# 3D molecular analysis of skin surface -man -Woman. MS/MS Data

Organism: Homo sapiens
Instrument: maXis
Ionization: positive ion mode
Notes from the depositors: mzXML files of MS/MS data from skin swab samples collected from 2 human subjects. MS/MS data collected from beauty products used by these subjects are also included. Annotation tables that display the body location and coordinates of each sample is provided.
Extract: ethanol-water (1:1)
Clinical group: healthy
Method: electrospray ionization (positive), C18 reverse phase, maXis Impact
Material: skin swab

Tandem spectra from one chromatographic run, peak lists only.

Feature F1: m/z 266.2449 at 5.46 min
peakList = [(101.140,0.629),(108.049,0.839),(109.103,0.726),(123.114,0.678),(165.164,0.774),(177.096,1.000),(181.086,0.661),(183.989,0.371),(207.100,0.678),(207.208,0.565),(240.041,0.726),(240.908,0.435),(247.204,0.694),(249.135,0.468),(251.096,0.629),(261.807,0.274),(264.221,0.790)]

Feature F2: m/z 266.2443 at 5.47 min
peakList = [(104.059,0.567),(105.075,1.000),(136.906,0.448),(190.179,0.761),(203.067,0.881),(227.053,0.299),(228.155,0.254),(246.213,0.523),(249.161,0.582),(249.233,0.791),(264.157,0.657)]

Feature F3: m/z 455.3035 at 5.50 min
peakList = [(125.096,0.844),(135.001,0.603),(138.901,0.862),(155.036,0.828),(169.085,0.672),(182.092,0.724),(199.167,0.776),(213.164,0.552),(234.067,0.483),(243.104,0.793),(263.061,0.707),(267.216,0.810),(295.227,0.569),(304.122,0.552),(304.188,0.793),(305.147,0.586),(313.202,0.793),(315.195,0.741),(315.234,0.534),(337.207,0.448),(341.162,0.603),(343.183,0.741),(367.202,0.793),(378.348,0.793),(383.144,0.983),(393.020,0.465),(393.154,0.741),(393.213,0.689),(400.233,0.500),(402.270,0.621),(403.169,0.707),(407.974,0.844),(416.256,0.500),(446.785,0.638),(453.270,1.000),(453.342,0.741)]

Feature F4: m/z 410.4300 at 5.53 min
peakList = [(121.104,0.902),(127.071,0.968),(133.106,0.639),(153.089,0.738),(199.068,0.672),(202.059,0.574),(204.086,0.672),(225.921,0.459),(227.068,0.738),(235.992,0.607),(243.203,0.639),(247.088,0.853),(263.200,0.836),(265.095,0.558),(283.266,0.574),(284.893,0.541),(287.239,0.656),(289.151,0.853),(319.320,0.689),(320.132,0.771),(338.337,1.000),(341.227,0.492),(346.160,0.902),(348.318,0.607),(355.257,0.590),(365.979,0.607),(367.361,0.590),(376.311,0.820),(376.353,0.721),(388.652,0.919),(391.286,0.492),(393.266,0.951)]

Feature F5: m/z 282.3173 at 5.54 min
peakList = [(119.083,0.379),(121.100,0.689),(135.123,0.259),(163.023,0.345),(164.148,0.284),(168.914,0.233),(192.981,0.336),(193.122,0.474),(194.157,0.345),(195.800,0.396),(202.016,0.474),(221.024,0.388),(221.075,0.396),(221.993,0.371),(222.982,0.284),(231.937,0.250),(242.815,0.388),(247.242,0.293),(252.265,1.000),(253.030,0.465),(253.267,0.302),(257.826,0.129),(262.010,0.336),(264.265,0.793),(265.268,0.284),(266.247,0.276),(270.050,0.379),(279.993,0.147)]

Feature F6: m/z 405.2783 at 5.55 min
peakList = [(108.082,0.397),(131.003,0.603),(144.088,0.873),(199.139,0.778),(209.153,0.492),(225.046,0.667),(237.100,0.539),(244.129,1.000),(250.063,0.302),(250.142,0.603),(261.868,0.302),(263.158,0.762),(271.245,0.889),(327.095,0.238),(337.098,0.667),(338.110,0.651),(344.212,0.429),(345.191,0.619),(367.278,0.714),(369.214,0.698),(377.184,0.461),(387.312,0.873),(390.243,0.524),(401.225,0.143),(403.197,0.508),(403.238,0.413),(403.288,0.667)]

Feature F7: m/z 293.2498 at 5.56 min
peakList = [(96.096,0.712),(115.054,0.627),(142.119,0.695),(170.106,0.898),(188.113,0.661),(235.210,0.203),(265.215,0.678),(266.159,0.864),(276.319,0.830),(291.087,0.729),(291.122,1.000),(291.148,0.542),(291.191,0.644),(291.226,0.576)]

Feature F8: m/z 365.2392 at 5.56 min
peakList = [(74.977,0.434),(123.090,0.962),(125.098,1.000),(135.114,0.604),(155.117,0.453),(180.110,0.962),(267.186,1.000),(282.092,0.094),(294.185,0.642),(307.044,0.264),(317.056,0.377),(323.141,0.925),(331.207,1.000),(349.229,0.453),(356.744,0.245),(362.757,0.415),(363.171,0.736),(363.207,0.736),(363.273,0.415)]

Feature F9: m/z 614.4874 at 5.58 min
peakList = [(125.003,0.164),(135.077,0.175),(211.079,0.142),(227.200,0.164),(252.266,0.270),(264.270,0.168),(265.273,0.186),(282.277,1.000),(283.293,0.146),(295.063,0.197),(300.286,0.997),(301.010,0.161),(301.289,0.164),(305.233,0.197),(313.064,0.142),(335.980,0.150),(357.195,0.172),(375.150,0.168),(379.254,0.153),(399.293,0.314),(423.277,0.153),(433.173,0.139),(437.249,0.157),(443.761,0.175),(444.218,0.142),(457.265,0.190),(493.264,0.186),(503.750,0.234),(550.779,0.168),(559.322,0.142),(595.372,0.161),(596.409,0.168),(601.375,0.142),(611.362,0.186),(612.455,0.161),(612.662,0.197)]

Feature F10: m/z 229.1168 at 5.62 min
peakList = [(105.036,0.411),(126.104,0.378),(128.965,0.422),(135.116,0.567),(138.995,0.367),(139.120,0.422),(148.105,0.433),(151.038,1.000),(154.988,0.244),(177.128,0.600),(185.122,0.489),(186.955,0.244),(191.177,0.311),(208.121,0.589),(209.150,0.133),(209.190,0.311),(209.841,0.133),(210.193,0.267),(227.125,0.400)]

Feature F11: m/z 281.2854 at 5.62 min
peakList = [(135.116,0.902),(145.114,0.883),(151.106,0.902),(189.173,0.706),(193.163,0.902),(205.185,1.000),(222.242,0.608),(233.124,0.784),(233.209,0.745),(252.271,0.922),(264.263,0.627),(265.244,0.804),(270.011,0.196)]

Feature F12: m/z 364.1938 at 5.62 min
peakList = [(123.070,0.558),(129.092,0.721),(131.085,0.902),(136.920,0.803),(151.064,0.459),(163.064,0.623),(178.974,0.623),(192.881,0.754),(194.116,0.705),(218.205,0.590),(227.125,0.820),(241.215,0.606),(244.166,0.803),(251.087,0.524),(261.173,0.803),(267.189,0.902),(275.192,0.885),(277.104,0.558),(289.212,0.656),(295.234,0.606),(299.961,0.623),(305.109,0.803),(306.107,0.377),(306.263,0.574),(307.121,0.836),(322.368,0.443),(323.114,1.000),(324.071,0.279),(341.117,0.443),(346.142,0.803),(347.257,0.623),(348.259,0.688),(359.146,0.475),(362.178,0.508),(362.265,0.475),(362.344,0.590)]

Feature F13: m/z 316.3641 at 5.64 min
peakList = [(90.872,0.458),(104.907,0.441),(105.033,0.348),(106.927,0.331),(129.055,0.373),(145.035,0.364),(149.061,1.000),(150.190,0.424),(160.209,0.356),(164.148,0.263),(166.934,0.339),(172.124,0.415),(189.157,0.432),(194.157,0.263),(197.186,0.415),(199.147,0.305),(206.041,0.466),(207.185,0.373),(227.065,0.339),(227.990,0.322),(243.889,0.339),(246.151,0.509),(253.159,0.271),(253.251,0.339),(263.238,0.297),(279.224,0.415),(281.261,0.441),(296.130,0.339),(296.233,0.322),(296.294,0.297),(298.205,0.246),(298.302,0.356),(299.310,0.297),(301.172,0.348),(301.210,0.246),(314.777,0.271)]

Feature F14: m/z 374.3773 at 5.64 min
peakList = [(93.070,0.157),(109.086,0.187),(117.071,0.167),(149.058,0.157),(158.990,0.107),(165.018,0.174),(193.121,0.104),(194.121,0.174),(207.833,0.221),(211.062,0.114),(211.128,0.124),(255.230,0.786),(256.236,0.167),(258.082,0.077),(267.147,0.130),(272.189,0.184),(276.709,0.080),(297.240,0.127),(312.198,0.147),(313.117,0.197),(313.240,0.127),(315.240,0.154),(330.877,0.084),(332.178,0.117),(333.198,0.114),(340.048,0.110),(340.132,0.161),(355.332,0.154),(357.259,0.181),(359.222,0.080),(362.833,0.151),(372.160,0.134),(372.309,1.000)]

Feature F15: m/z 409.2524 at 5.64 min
peakList = [(99.949,0.393),(120.995,0.381),(136.917,0.595),(138.016,1.000),(139.009,0.571),(139.089,0.393),(181.045,0.488),(183.102,0.643),(188.151,0.369),(195.096,0.560),(263.238,0.441),(288.056,0.441),(289.134,0.607),(290.143,0.417),(299.031,0.393),(311.134,0.298),(315.081,0.179),(325.283,0.524),(330.259,0.286),(331.171,0.369),(344.101,0.631),(347.234,0.345),(353.358,0.488),(367.175,0.500),(372.241,0.452),(373.125,0.405),(374.945,0.310),(387.202,0.083),(393.212,0.488),(407.252,0.476)]

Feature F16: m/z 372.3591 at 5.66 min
peakList = [(76.102,0.402),(110.963,0.333),(121.067,0.588),(137.061,0.451),(141.131,0.392),(144.102,0.451),(153.084,0.382),(157.094,0.324),(167.103,0.333),(169.917,0.510),(171.091,0.755),(220.123,0.373),(221.993,0.402),(227.128,0.392),(254.885,0.373),(255.232,1.000),(256.243,0.529),(257.162,0.373),(268.260,0.373),(309.164,0.314),(311.127,0.823),(312.119,0.373),(313.235,0.343),(325.312,0.510),(334.930,0.608),(343.765,0.422),(351.065,0.333),(352.195,0.520),(353.702,0.578),(354.335,0.304),(355.133,0.510),(355.216,0.402),(355.242,0.353),(364.366,0.363),(370.347,0.324)]

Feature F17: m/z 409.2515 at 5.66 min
peakList = [(113.096,0.732),(121.100,0.732),(138.018,0.893),(181.011,0.482),(209.149,0.910),(215.141,0.643),(217.195,0.768),(220.167,0.946),(245.075,0.429),(251.143,0.643),(253.083,0.643),(258.136,0.875),(267.948,0.910),(273.251,0.732),(276.114,0.536),(285.199,0.839),(289.138,0.571),(292.154,0.571),(307.110,0.375),(319.697,0.768),(322.154,0.696),(333.228,0.482),(342.165,1.000),(349.203,0.500),(350.934,0.571),(362.378,0.625),(364.199,0.696),(366.134,0.660),(367.129,0.678),(393.216,0.910),(393.350,0.857),(394.235,0.678),(401.184,0.803),(407.187,0.643),(407.235,0.714),(407.272,0.946)]

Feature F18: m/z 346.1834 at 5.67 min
peakList = [(107.083,0.714),(109.101,0.698),(111.116,0.619),(163.074,0.476),(177.004,0.778),(223.204,0.397),(224.061,0.460),(233.108,0.762),(237.228,0.635),(247.079,0.778),(249.207,0.635),(255.231,0.635),(261.086,0.476),(271.231,0.683),(278.281,0.603),(286.225,0.413),(287.155,1.000),(306.190,0.730),(307.208,0.587),(311.187,0.746),(311.214,0.698),(311.267,0.238),(323.110,0.254),(327.246,0.714),(344.334,0.873)]

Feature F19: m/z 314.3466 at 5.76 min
peakList = [(123.121,0.218),(128.931,0.125),(133.102,0.194),(136.085,0.204),(149.061,0.245),(157.044,0.231),(167.098,0.259),(176.940,0.181),(203.019,0.185),(213.117,0.185),(245.087,0.245),(253.176,0.171),(254.174,0.185),(258.110,0.250),(268.290,0.259),(279.229,0.204),(281.236,0.056),(285.094,0.144),(287.242,0.144),(296.291,1.000),(297.079,0.046),(297.297,0.361),(298.295,0.130),(299.688,0.157),(312.300,0.116)]

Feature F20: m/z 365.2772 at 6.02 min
peakList = [(113.018,0.630),(182.998,0.466),(243.150,0.658),(246.198,0.548),(267.147,0.548),(267.235,0.699),(277.094,0.479),(320.196,0.589),(324.021,0.548),(325.141,0.507),(327.205,0.438),(330.049,0.562),(331.095,0.178),(345.224,0.534),(347.257,0.534),(349.132,1.000),(349.166,0.671),(350.204,0.452),(353.676,0.630),(362.920,0.438),(363.219,0.548),(363.248,0.507),(363.307,0.548)]

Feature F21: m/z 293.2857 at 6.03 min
peakList = [(86.097,0.556),(102.093,0.778),(116.117,0.841),(116.955,0.286),(123.077,0.635),(124.112,0.699),(137.108,0.587),(153.055,0.159),(159.113,0.619),(160.131,0.778),(161.134,0.619),(174.103,0.762),(175.150,0.778),(175.904,0.206),(187.807,0.445),(211.146,0.238),(219.126,0.714),(223.091,0.524),(253.138,1.000),(267.238,0.540),(275.196,0.492),(275.222,0.714),(278.148,0.571),(290.269,0.317),(291.193,0.873),(291.226,0.667)]

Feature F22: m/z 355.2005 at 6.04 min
peakList = [(100.091,0.577),(106.050,0.394),(110.103,0.356),(111.076,0.423),(128.124,0.404),(149.150,0.404),(159.113,0.423),(174.132,0.433),(191.108,0.558),(201.129,0.442),(207.174,0.423),(207.206,0.385),(244.219,0.539),(249.098,0.385),(276.081,0.452),(295.206,0.529),(296.289,0.385),(304.674,0.375),(313.142,0.500),(313.181,1.000),(314.203,0.741),(315.181,0.365),(321.230,0.404),(331.188,0.491),(331.295,0.760),(332.295,0.423),(337.156,0.606),(338.343,0.866),(338.802,0.375),(339.341,0.356),(340.298,0.423),(340.340,0.414),(343.905,0.414),(353.228,0.365)]

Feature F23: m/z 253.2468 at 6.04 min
peakList = [(81.003,0.461),(135.121,0.396),(157.104,0.165),(185.152,0.406),(191.103,0.319),(199.142,0.264),(200.064,0.549),(219.212,1.000),(224.130,0.165),(237.223,0.406),(251.127,0.055)]

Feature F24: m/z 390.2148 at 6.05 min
peakList = [(133.084,0.532),(141.089,0.323),(146.053,0.306),(149.020,0.363),(182.161,0.290),(202.093,0.194),(221.121,0.290),(223.133,0.266),(225.155,0.379),(243.158,0.411),(246.073,0.218),(247.095,0.339),(253.207,0.306),(287.192,0.355),(301.148,0.314),(311.232,0.250),(314.051,0.314),(320.164,0.274),(334.166,0.282),(344.326,0.363),(349.139,1.000),(350.160,0.282),(351.170,0.242),(353.272,0.250),(367.148,0.653),(369.153,0.347),(371.248,0.258),(375.262,0.387),(385.154,0.419),(385.184,0.306),(386.427,0.169),(387.888,0.444),(388.225,0.306),(388.252,0.484),(388.336,0.605)]

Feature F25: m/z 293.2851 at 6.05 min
peakList = [(93.073,0.570),(112.986,0.456),(135.070,0.582),(142.121,0.430),(151.099,0.557),(153.052,0.544),(158.995,0.570),(160.133,1.000),(169.121,0.456),(219.097,0.430),(244.123,0.494),(258.095,0.570),(274.219,0.532),(291.114,0.418),(291.187,0.658)]

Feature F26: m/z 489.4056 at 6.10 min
peakList = [(119.109,0.424),(125.090,0.506),(160.119,0.482),(172.129,0.541),(177.089,0.412),(178.990,0.482),(209.135,0.588),(215.173,0.447),(227.134,0.541),(227.200,1.000),(227.939,0.529),(229.203,0.435),(237.039,0.459),(238.100,0.553),(241.942,0.482),(283.994,0.494),(308.095,0.447),(311.247,0.517),(316.001,0.459),(323.180,0.400),(339.194,0.917),(343.186,0.435),(345.213,0.612),(353.157,0.565),(365.142,0.541),(372.810,0.600),(383.166,0.553),(383.211,0.400),(385.122,0.482),(385.907,0.565),(399.692,0.553),(406.946,0.424),(417.312,0.494),(419.331,0.517),(443.204,0.506),(487.334,0.517)]

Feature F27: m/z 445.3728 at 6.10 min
peakList = [(119.083,0.824),(163.074,1.000),(173.115,0.579),(175.016,0.736),(216.152,0.719),(233.030,0.561),(236.981,0.702),(291.964,0.807),(295.295,0.579),(300.182,0.842),(307.156,0.982),(326.171,0.491),(331.063,0.965),(347.235,0.614),(350.175,0.614),(355.156,0.754),(355.183,0.649),(367.105,0.544),(387.136,0.596),(388.115,0.807),(389.018,0.596),(389.355,0.614),(395.268,0.736),(401.169,0.754),(409.350,0.596),(419.164,0.509),(425.146,0.684),(425.339,0.736),(426.333,0.631),(438.228,0.579),(443.180,0.631),(443.226,0.684),(443.272,0.509),(443.322,0.561)]

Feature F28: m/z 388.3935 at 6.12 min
peakList = [(114.093,0.500),(118.944,0.567),(132.100,0.556),(147.114,0.589),(171.097,0.489),(196.098,0.445),(196.134,0.467),(209.081,0.545),(211.100,0.489),(226.053,0.433),(262.819,0.456),(271.133,0.645),(282.212,0.322),(283.263,0.511),(284.271,1.000),(295.213,0.456),(333.671,0.523),(345.191,0.367),(349.151,0.467),(349.179,0.878),(350.167,0.534),(351.289,0.400),(352.297,0.367),(358.204,0.433),(367.133,0.378),(369.210,0.356),(369.692,0.645),(371.282,0.400),(372.311,0.367),(375.262,0.411),(379.681,0.445),(385.145,0.478),(386.031,0.411),(386.270,0.567),(386.320,0.789),(386.372,0.356)]

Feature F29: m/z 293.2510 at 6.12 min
peakList = [(98.975,0.766),(107.083,0.656),(112.079,0.578),(142.062,0.797),(148.001,0.906),(160.134,0.828),(161.093,0.578),(161.130,0.797),(162.011,0.782),(177.123,0.531),(193.124,0.688),(220.167,0.610),(227.122,0.563),(233.069,0.531),(235.998,0.438),(249.217,0.391),(253.217,0.625),(274.127,1.000),(290.262,0.250)]

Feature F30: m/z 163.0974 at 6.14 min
peakList = [(120.885,0.434),(131.062,0.711),(146.086,1.000),(146.990,0.421),(161.107,0.829),(161.143,0.579),(161.178,0.605)]

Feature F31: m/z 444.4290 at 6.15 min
peakList = [(97.111,0.865),(204.178,0.780),(222.135,0.339),(245.106,0.559),(245.246,0.526),(256.008,0.576),(265.248,0.865),(269.985,0.576),(283.260,0.847),(297.258,0.814),(301.220,1.000),(306.082,0.407),(310.317,0.661),(311.190,0.780),(312.181,0.661),(339.161,0.746),(347.892,0.356),(355.209,0.407),(362.363,0.458),(371.133,0.763),(384.294,0.526),(385.149,0.373),(387.120,0.424),(397.272,0.898),(403.232,0.576),(403.479,1.000),(410.276,0.644),(420.199,0.830),(427.180,0.542),(429.276,0.373),(435.952,0.661),(442.187,0.339)]

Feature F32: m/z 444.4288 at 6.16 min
peakList = [(80.990,1.000),(121.061,0.678),(139.110,0.610),(173.089,0.915),(189.089,0.559),(190.245,0.830),(211.902,0.661),(234.119,0.881),(249.142,0.627),(259.103,0.525),(263.236,0.525),(269.985,0.830),(276.048,0.525),(280.123,0.525),(295.987,0.678),(299.155,0.848),(319.118,0.898),(329.941,0.576),(358.144,0.542),(359.211,0.559),(361.171,0.848),(363.103,0.644),(377.068,0.576),(383.148,0.491),(383.273,0.644),(385.208,0.932),(385.290,0.542),(393.316,0.491),(397.193,0.661),(399.175,0.830),(407.283,0.796),(409.253,0.627),(410.313,0.576),(441.283,1.000),(442.262,0.593)]

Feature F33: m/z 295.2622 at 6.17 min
peakList = [(125.094,0.561),(131.085,0.500),(138.101,0.695),(149.022,0.354),(149.092,0.451),(153.084,0.463),(156.031,0.671),(160.104,0.427),(160.135,1.000),(161.141,0.622),(195.127,0.171),(197.147,0.342),(199.147,0.512),(203.104,0.402),(217.116,0.390),(221.158,0.537),(224.133,0.390),(237.109,0.622),(245.128,0.512),(257.248,0.598),(277.203,0.524),(293.206,0.695),(293.247,0.610)]

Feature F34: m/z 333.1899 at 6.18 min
peakList = [(86.101,1.000),(91.069,0.685),(156.944,0.741),(206.024,0.611),(219.961,0.852),(227.158,0.667),(231.096,0.815),(271.173,0.722),(277.916,0.500),(278.155,0.759),(282.741,0.537),(292.205,0.611),(293.090,0.871),(304.167,0.241),(309.102,0.519),(310.959,0.574),(313.184,0.704),(314.178,0.944),(315.729,0.630),(319.264,0.630),(331.092,0.648),(331.117,0.815),(331.192,0.648),(331.686,0.704)]

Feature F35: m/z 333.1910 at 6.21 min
peakList = [(109.105,0.830),(127.109,0.593),(137.129,0.915),(151.008,0.983),(165.123,0.864),(212.237,0.712),(241.854,0.305),(246.172,0.729),(253.220,0.695),(259.080,0.559),(267.153,0.695),(274.123,0.610),(294.236,0.542),(294.260,1.000),(295.172,0.796),(303.164,0.644),(306.319,0.712),(311.211,0.729),(313.680,0.966),(315.261,0.661),(331.099,0.509),(331.185,0.237),(331.214,0.678),(333.196,0.254)]

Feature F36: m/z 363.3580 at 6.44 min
peakList = [(111.114,0.640),(113.129,0.652),(125.063,0.326),(134.089,0.461),(146.042,0.494),(185.039,0.427),(189.048,0.663),(195.120,1.000),(197.128,0.528),(205.192,0.315),(225.145,0.360),(227.207,0.360),(227.973,0.337),(228.196,0.427),(229.836,0.540),(233.073,0.483),(234.067,0.416),(257.252,0.506),(265.180,0.393),(292.141,0.607),(318.171,0.303),(321.152,0.629),(327.201,0.596),(329.140,0.326),(342.181,0.640),(345.244,0.382),(361.021,0.303)]

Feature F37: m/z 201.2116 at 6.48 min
peakList = [(85.063,0.750),(85.922,0.883),(97.993,0.750),(103.074,0.883),(118.058,0.866),(121.107,1.000),(128.106,0.350),(156.980,0.533),(185.096,0.650),(189.108,0.933),(191.040,0.750)]

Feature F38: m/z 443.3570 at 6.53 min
peakList = [(113.101,0.145),(119.087,0.153),(133.086,0.387),(146.099,0.250),(155.068,0.190),(199.087,0.173),(199.128,0.234),(215.089,0.165),(227.123,0.133),(244.120,0.165),(251.797,0.202),(259.113,0.165),(260.126,0.149),(276.998,0.137),(286.798,0.141),(299.083,0.145),(302.088,0.145),(303.196,0.153),(323.288,0.186),(353.168,0.234),(357.700,0.173),(360.986,0.137),(363.307,0.311),(367.218,0.141),(367.798,0.173),(397.681,0.198),(398.225,0.169),(413.298,0.145),(423.310,0.266),(425.212,0.157),(440.703,0.141),(441.263,1.000),(441.307,0.149),(441.772,0.540)]

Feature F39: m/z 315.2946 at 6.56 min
peakList = [(93.071,0.183),(95.082,0.196),(109.104,0.245),(121.103,0.299),(129.101,0.317),(135.115,0.442),(137.015,0.134),(139.110,0.130),(149.056,0.183),(149.133,0.210),(163.145,0.188),(180.904,0.237),(193.149,0.147),(201.145,0.263),(203.184,0.281),(205.190,0.344),(223.201,0.581),(241.211,0.165),(255.006,0.054),(259.202,0.170),(263.155,0.192),(296.994,0.156),(297.240,1.000),(298.243,0.205),(299.238,0.138),(301.376,0.112),(308.179,0.237),(309.221,0.161),(313.279,0.143)]

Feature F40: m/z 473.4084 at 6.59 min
peakList = [(121.065,0.909),(130.080,0.691),(141.011,1.000),(149.053,0.890),(188.102,0.691),(201.062,0.963),(227.195,0.873),(241.116,0.654),(247.079,0.873),(248.172,0.764),(253.131,0.781),(255.267,0.618),(279.099,0.654),(279.212,0.564),(283.076,0.981),(289.115,0.673),(300.672,0.818),(333.188,0.764),(335.178,0.673),(337.236,0.564),(351.920,0.618),(360.215,0.636),(364.306,0.545),(367.199,0.981),(410.148,0.781),(411.172,0.545),(411.204,0.945),(431.237,0.564),(433.194,0.727),(442.277,0.890),(451.222,0.618),(452.796,0.781),(453.317,0.673),(462.746,0.854),(464.100,0.781),(471.329,0.836)]
